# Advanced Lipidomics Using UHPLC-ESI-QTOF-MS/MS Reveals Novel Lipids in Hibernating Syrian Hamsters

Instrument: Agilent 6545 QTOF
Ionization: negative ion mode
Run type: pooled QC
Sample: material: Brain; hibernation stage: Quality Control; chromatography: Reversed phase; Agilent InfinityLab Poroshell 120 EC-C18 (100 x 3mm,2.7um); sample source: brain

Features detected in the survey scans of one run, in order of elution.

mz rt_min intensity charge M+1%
396.126 0.77 2.6e3 1 24
258.049 0.77 2.3e3 - -
263.096 0.77 2.1e3 - -
320.997 0.77 2.0e3 - -
338.193 0.77 1.9e3 - -
451.328 0.77 1.8e3 1 28
238.995 0.77 1.6e3 - -
314.088 0.77 1.6e3 - -
336.971 0.77 1.6e3 - -
428.276 0.77 1.6e3 - -
355.136 0.77 1.6e3 - -
268.102 0.77 1.4e3 - -
323.192 0.77 1.4e3 - -
297.166 0.77 1.4e3 - -
418.973 0.77 1.3e3 - -
187.001 0.77 1.2e3 - -
284.098 0.77 1.2e3 - -
281.171 0.77 1.2e3 - -
412.154 0.77 1.1e3 - -
266.089 0.77 1.1e3 - -
434.948 0.77 1.0e3 - -
339.248 0.77 9.9e2 - -
308.032 0.77 9.9e2 - -
196.060 0.77 8.8e2 - -
108.020 0.78 4.4e3 - -
107.036 0.78 2.5e3 - -
209.104 0.78 2.1e3 - -
311.181 0.78 2.0e3 - -
385.144 0.78 1.3e3 - -
169.986 0.78 1.2e3 - -
216.028 0.78 1.1e3 - -
202.012 0.78 1.1e3 - -
287.077 0.78 1.1e3 - -
339.141 0.78 1.0e3 - -
1077.991 0.78 9.2e2 - -
366.151 0.78 9.1e2 - -
344.102 0.78 8.6e2 - -
352.945 0.78 7.9e2 - -
319.057 0.78 7.7e2 - -
199.098 0.78 7.5e2 - -
164.038 0.79 5.1e3 - -
189.113 0.79 2.4e3 - -
246.038 0.79 2.2e3 - -
228.064 0.79 1.8e3 - -
109.040 0.79 1.3e3 - -
397.182 0.79 1.2e3 - -
169.086 0.79 1.1e3 - -
329.086 0.79 1.1e3 - -
326.110 0.79 9.2e2 - -
280.983 0.79 9.0e2 - -
295.044 0.79 8.2e2 - -
242.176 0.79 3.8e3 1 20
145.014 0.79 2.7e3 - -
131.045 0.79 2.2e3 - -
212.090 0.79 2.2e3 - -
115.020 0.79 2.1e3 - -
232.023 0.79 2.0e3 - -
261.049 0.79 1.5e3 - -
302.075 0.79 1.5e3 - -
203.083 0.79 1.3e3 - -
314.112 0.79 1.2e3 - -
323.218 0.79 1.1e3 - -
125.097 0.79 1.0e3 - -
275.063 0.79 1.0e3 - -
205.052 0.79 9.7e2 - -
277.121 0.79 8.8e2 - -
310.150 0.80 2.9e3 - -
288.060 0.80 1.6e3 - -
258.075 0.80 1.5e3 - -
201.114 0.80 1.4e3 - -
273.086 0.80 1.3e3 - -
287.102 0.80 1.2e3 - -
353.205 0.80 1.0e3 - -
159.102 0.80 9.5e2 - -
228.124 0.80 9.2e2 - -
117.074 0.80 7.8e2 - -
365.195 0.80 7.6e2 - -
171.102 0.81 3.4e3 - -
147.045 0.81 3.0e3 - -
262.050 0.81 1.3e3 - -
217.007 0.81 1.1e3 - -
276.069 0.81 1.1e3 - -
192.989 0.81 1.0e3 - -
246.075 0.81 9.7e2 - -
357.202 0.81 9.2e2 - -
183.102 0.81 8.7e2 - -
195.103 0.81 8.6e2 - -
267.963 0.81 8.4e2 - -
307.070 0.81 8.1e2 - -
381.191 0.82 1.5e3 1 26
230.063 0.82 1.1e3 - -
148.043 0.82 9.9e2 - -
197.118 0.82 9.0e2 - -
200.130 0.82 8.9e2 - -
227.129 0.82 8.9e2 - -
183.017 0.82 8.6e2 - -
383.207 0.82 8.1e2 - -
149.061 0.82 7.8e2 - -
344.135 0.83 2.3e3 - -
253.083 0.83 1.8e3 - -
369.227 0.83 1.6e3 - -
216.048 0.83 1.2e3 - -
158.975 0.83 1.1e3 - -
173.117 0.83 9.5e2 - -
393.228 0.83 9.3e2 - -
257.111 0.83 8.8e2 - -
239.068 0.84 3.9e3 - -
121.029 0.84 2.0e3 - -
291.146 0.84 1.7e3 - -
377.232 0.84 1.7e3 - -
391.212 0.84 1.3e3 - -
185.118 0.84 1.2e3 - -
277.073 0.84 9.2e2 - -
245.075 0.84 8.8e2 - -
329.233 0.84 8.3e2 - -
272.086 0.84 1.5e3 - -
286.102 0.84 1.1e3 - -
231.060 0.84 9.6e2 - -
127.020 0.84 7.9e2 - -
375.218 0.85 2.3e3 - -
353.232 0.85 2.1e3 1 32
144.045 0.85 1.7e3 - -
487.305 0.85 1.4e3 - -
307.141 0.85 1.0e3 - -
177.015 0.85 8.6e2 - -
219.102 0.85 8.4e2 - -
167.043 0.85 8.0e2 - -
368.059 0.86 2.5e3 - -
195.050 0.86 1.3e3 - -
333.077 0.86 1.0e3 - -
376.219 0.86 1.0e3 - -
177.091 0.86 9.4e2 - -
349.201 0.86 9.2e2 - -
137.024 0.86 8.0e2 - -
452.237 0.86 7.8e2 - -
359.222 0.87 4.1e3 1 28
374.221 0.87 1.9e3 - -
214.145 0.87 1.5e3 - -
192.026 0.87 1.0e3 - -
233.052 0.87 9.0e2 - -
168.103 0.87 7.8e2 - -
187.133 0.88 1.0e3 - -
309.171 0.88 8.8e2 - -
138.019 0.89 6.2e3 1 10
293.175 0.89 5.8e3 1 17
351.217 0.89 2.8e3 1 19
168.042 0.89 1.6e3 - -
367.213 0.89 1.5e3 - -
165.978 0.89 1.2e3 - -
221.154 0.89 9.8e2 - -
283.066 0.89 8.2e2 - -
236.105 0.89 7.5e2 - -
211.133 0.90 1.6e3 - -
101.934 0.90 1.1e3 - -
120.039 0.91 1.1e3 - -
213.055 0.92 4.6e3 1 17
197.060 0.92 1.0e3 - -
333.207 0.93 1.6e3 - -
131.082 0.93 1.3e3 - -
167.107 0.93 1.0e3 - -
143.107 0.93 1.0e3 - -
239.128 0.93 8.0e2 - -
311.222 0.94 1.3e3 - -
514.324 0.95 1.4e3 - -
401.239 0.95 1.0e3 1 40
357.206 0.96 1.1e3 - -
215.052 0.96 8.0e2 - -
173.104 0.97 1.8e3 - -
313.237 0.97 1.0e3 - -
205.124 0.97 9.1e2 - -
247.043 0.97 8.5e2 - -
154.062 0.98 5.5e3 - -
335.222 0.98 3.9e3 1 23
255.197 0.98 1.2e3 - -
361.238 0.98 9.3e2 - -
337.236 0.98 8.4e2 - -
373.202 0.98 7.4e2 - -
145.098 0.99 1.4e3 - -
249.149 0.99 9.0e2 - -
157.123 1.00 5.4e3 1 11
409.107 1.00 2.4e3 1 35
537.344 1.02 7.9e2 - -
227.101 1.03 7.7e2 - -
223.028 1.04 4.1e3 - -
239.060 1.04 2.7e3 - -
317.081 1.04 9.0e2 - -
224.028 1.04 8.4e2 - -
269.212 1.06 1.8e3 1 26
298.931 1.07 1.0e3 - -
540.272 1.08 8.9e2 1 34
207.139 1.09 9.1e2 - -
171.139 1.11 5.2e3 1 13
341.211 1.13 3.2e3 1 18
325.217 1.14 9.9e2 - -
389.230 1.14 9.6e2 - -
295.227 1.15 3.9e3 1 20
317.211 1.17 4.6e3 1 32
293.211 1.17 1.5e3 - -
301.216 1.18 1.3e3 1 34
365.231 1.18 1.0e3 - -
